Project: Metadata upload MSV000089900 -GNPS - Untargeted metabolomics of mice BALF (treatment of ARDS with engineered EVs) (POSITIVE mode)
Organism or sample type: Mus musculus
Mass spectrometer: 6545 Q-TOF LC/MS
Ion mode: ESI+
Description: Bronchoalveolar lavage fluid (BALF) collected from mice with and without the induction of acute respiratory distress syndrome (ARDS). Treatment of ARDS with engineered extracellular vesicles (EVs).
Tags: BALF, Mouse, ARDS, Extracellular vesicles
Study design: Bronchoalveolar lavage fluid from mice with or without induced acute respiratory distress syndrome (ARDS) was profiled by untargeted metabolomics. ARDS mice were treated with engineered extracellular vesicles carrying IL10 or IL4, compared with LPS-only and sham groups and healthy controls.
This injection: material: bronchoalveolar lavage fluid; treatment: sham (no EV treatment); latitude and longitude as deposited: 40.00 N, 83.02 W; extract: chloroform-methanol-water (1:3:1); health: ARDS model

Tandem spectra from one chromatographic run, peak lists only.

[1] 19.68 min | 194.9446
strong (>30%): 130.9621 176.9660
medium (5-30%): 84.9615 89.0596 104.9587 121.0040 148.9354 149.0016 158.9226 162.9123 166.8999 175.9023 177.0284
weak (<5%): 85.0746 162.9867 163.9211

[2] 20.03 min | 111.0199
strong (>30%): 93.0117 111.0222
medium (5-30%): 82.9849 92.9403 92.9492
weak (<5%): 60.9867 83.0456 92.9751

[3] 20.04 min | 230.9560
strong (>30%): 56.9641 84.9576 152.9057 156.8896 180.9718 182.9341 182.9524 194.9317 198.9267 212.9438
medium (5-30%): 82.9966 135.0830 149.0080 150.9427 150.9604 154.0107 166.9555 167.0273 170.9115 170.9629 198.9709 230.9552

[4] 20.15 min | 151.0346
strong (>30%): 56.9409 75.0008 86.9545 88.9660 88.9969 103.0143 119.0080
medium (5-30%): 59.0262 73.0044 84.9577 90.9954 94.9594 100.9305 118.9158 118.9656 118.9914 122.9498 132.9496 133.0223
weak (<5%): 104.9906 120.9328 132.9015

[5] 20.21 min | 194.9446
strong (>30%): 130.9635 151.9263 158.9908 162.9360 162.9904 176.9290 176.9676
medium (5-30%): 56.9636 84.9612 156.9530 158.9489 162.9166 167.0189
weak (<5%): 151.9734 159.0152 163.9204 177.0194

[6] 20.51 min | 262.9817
strong (>30%): 182.9116 198.9258 212.9449 226.9051 226.9250 244.9403
medium (5-30%): 84.9576 118.9196 120.9519 146.9728 148.9563 180.8687 186.8999 187.1423 198.9785 202.9515 206.9192 210.9177 224.9099 231.8805 244.8981 244.9124

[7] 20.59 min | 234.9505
strong (>30%): 84.9595 128.8623 141.9700 170.9331 172.9679 198.9086 198.9305 204.9277 216.9397
medium (5-30%): 76.9265 136.9310 144.9199 154.8633 154.8780 170.8802 172.9352 177.8967 184.9551 189.0417 189.9140 198.9811 206.9395

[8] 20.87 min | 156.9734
strong (>30%): 138.9617 156.9729
medium (5-30%): 96.9934 101.0096 110.9473 113.0014 139.0134
weak (<5%): 92.9479 97.9922 100.9941 101.0298 110.9719 139.0482 139.1462 147.9271

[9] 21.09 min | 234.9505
strong (>30%): 198.9305 216.9381
medium (5-30%): 84.9564 110.0671 118.9169 126.9417 157.8908 173.9833 186.9438 190.9386 198.9736 199.9270 204.8345
weak (<5%): 208.9236

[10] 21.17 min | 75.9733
strong (>30%): 54.5059 75.9720

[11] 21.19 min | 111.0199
strong (>30%): 93.0123 111.0220
medium (5-30%): 92.9400 92.9483
weak (<5%): 62.9903 83.0076 83.0488 84.9589 92.9778

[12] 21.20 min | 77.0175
strong (>30%): 67.9745 75.0029 77.0175
medium (5-30%): 59.0080 68.5156
weak (<5%): 52.9800 68.0057 75.0299

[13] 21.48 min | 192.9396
strong (>30%): 174.9680 192.9410
medium (5-30%): 73.0256 118.9397 132.9043 132.9819 146.9374 160.9850 174.9859
weak (<5%): 156.9692 173.9346 175.0209

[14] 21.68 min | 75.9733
strong (>30%): 59.4702 59.9657 75.9743
medium (5-30%): 59.5020 59.9946 67.9742

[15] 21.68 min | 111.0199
strong (>30%): 75.0020 93.0118
medium (5-30%): 60.9856 62.9904 63.0011 74.9295 78.9840 78.9944 90.9944 93.0001
weak (<5%): 56.9653 60.9508 70.9959 86.9507 92.9481 92.9776

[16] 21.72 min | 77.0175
strong (>30%): 67.9738 75.0021 77.0160
medium (5-30%): 58.9664 63.4637 74.8423
weak (<5%): 75.1117

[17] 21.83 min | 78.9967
strong (>30%): 78.9971
medium (5-30%): 60.9511 60.9869
weak (<5%): 51.8952 61.0788 61.5418 65.4911

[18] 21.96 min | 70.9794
strong (>30%): 70.9797
medium (5-30%): 53.0367 56.9653

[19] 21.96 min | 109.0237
strong (>30%): 109.0235
medium (5-30%): 79.0126 80.9465 80.9912 90.9795
weak (<5%): 60.9862 76.9266 76.9975 81.0313 89.0154 90.8995 91.0127 95.0029 107.0105

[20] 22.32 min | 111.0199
strong (>30%): 75.0010 93.0107
medium (5-30%): 60.9866 62.9891 74.9300 78.9827 78.9960
weak (<5%): 82.9882 83.0074 84.9566 90.9986 92.8978 92.9651 92.9789

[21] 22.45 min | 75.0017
strong (>30%): 50.9712 56.9428 56.9630
medium (5-30%): 60.9917

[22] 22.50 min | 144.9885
strong (>30%): 144.9900
medium (5-30%): 84.9584 98.9846 101.0069 116.9992 122.0296 126.9609 126.9831 128.9438
weak (<5%): 86.0421 100.9288 100.9461 100.9636 101.0273 101.9823 112.9745 117.1226 122.0513 126.9393 127.0179 127.0370 134.9424

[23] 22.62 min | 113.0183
strong (>30%): 84.9598 95.0083 113.0173
medium (5-30%): 94.9730
weak (<5%): 56.9418 64.9959 76.9768 96.9485

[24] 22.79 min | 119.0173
strong (>30%): 101.0081
medium (5-30%): 62.9820 68.9816 74.9523 100.9315 119.0162
weak (<5%): 57.0178 86.9579 90.9880 102.9615

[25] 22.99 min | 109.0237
strong (>30%): 109.0247
medium (5-30%): 79.0118 80.9922 90.9757 99.9573
weak (<5%): 59.0074 60.9867 76.9941 79.0812 107.0086

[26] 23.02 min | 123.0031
strong (>30%): 60.9851 75.0020 76.9980 90.9037 104.9567
medium (5-30%): 62.9803 64.9971 68.9831 84.9597 86.9605 88.9781 90.9747 92.9906 95.0058 104.9934
weak (<5%): 53.0378 90.9448

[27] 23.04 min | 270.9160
strong (>30%): 252.9391 270.9151
medium (5-30%): 56.0474 216.8932 238.9001 251.8835 252.9083
weak (<5%): 90.9572 225.9495 238.9379 245.8582 252.9980 253.2137 255.9055

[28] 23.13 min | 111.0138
strong (>30%): 75.0015 93.0080
medium (5-30%): 60.9850 62.9890 74.9298 78.9839 84.9595 92.8995 92.9465
weak (<5%): 60.9490 78.9497 78.9975 82.9858 90.9959

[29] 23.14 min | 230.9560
strong (>30%): 198.9834 230.9591
medium (5-30%): 84.9591 156.8833 185.0233 194.9368 196.9155 198.9148 198.9359 198.9527 202.9375 211.8872 212.9433 212.9608 212.9996 213.0213 221.9032
weak (<5%): 199.1861 212.9161

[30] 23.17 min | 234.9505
strong (>30%): 84.9573 198.9300
medium (5-30%): 56.9635 99.0143 136.9314 154.9437 165.8847 172.9287 185.8875 194.9298 199.8912 216.9367
weak (<5%): 56.9838 88.9515 142.9077 142.9494 189.9424 216.9696 217.0326

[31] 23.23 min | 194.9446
strong (>30%): 84.9598 150.9617
medium (5-30%): 80.9749 106.9720 116.9772 122.9701 130.9529 130.9651 135.0422 148.9469 148.9981 150.9301 158.9666 162.9551
weak (<5%): 93.8985 98.9830 117.0023 118.9198 120.9519 135.0652 174.8759 176.9567

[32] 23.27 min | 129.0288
strong (>30%): 56.9419 97.0041
medium (5-30%): 54.9480 56.9629 72.9369 79.0125 83.0089 84.9598 92.9491 100.9307 109.0235 110.9481 116.9326
weak (<5%): 55.0162 60.9486 68.9838 69.0444 82.9384 86.9900 100.9504 109.1001

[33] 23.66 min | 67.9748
strong (>30%): 58.9686 67.9753
medium (5-30%): 59.4694
weak (<5%): 59.0029

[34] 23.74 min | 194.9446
strong (>30%): 84.9580 176.9668
medium (5-30%): 130.9656 148.9524 149.0147 150.9601 157.9297 164.9792 177.9176 185.9330
weak (<5%): 98.9830 185.9535

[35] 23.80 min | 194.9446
strong (>30%): 84.9591 150.9616
medium (5-30%): 64.9776 104.9565 120.9061 121.0610 122.9684 130.9619 132.9411 135.0378 138.9651 145.9091 148.9522 158.9634 171.9327 176.8952 176.9265 176.9613 194.9485
weak (<5%): 126.8913 132.9660 140.9611

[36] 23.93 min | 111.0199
strong (>30%): 93.0126 111.0222
medium (5-30%): 75.0010 82.9406 92.9451 92.9783 93.0000 97.9549
weak (<5%): 74.9312 78.9823 78.9975 90.9926

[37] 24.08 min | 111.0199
strong (>30%): 93.0120 111.0215
medium (5-30%): 75.0012 82.9380 92.9445
weak (<5%): 60.9839 62.9871 74.9283 82.9866 83.0118 84.9560 90.9950 101.9590

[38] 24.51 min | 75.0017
strong (>30%): 75.0021
medium (5-30%): 60.9866

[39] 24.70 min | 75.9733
strong (>30%): 57.9346 58.0665 59.9684
medium (5-30%): 60.0031
weak (<5%): 58.0887

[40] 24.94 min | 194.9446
strong (>30%): 84.9596 150.9614
medium (5-30%): 58.9601 80.9716 95.0878 102.9502 104.9677 132.9538 135.0418 138.9634 140.9602 149.0081 158.9241 162.9561 166.9573 176.9046
weak (<5%): 116.9835 120.9518 132.9722 134.9926 136.0451 143.1307
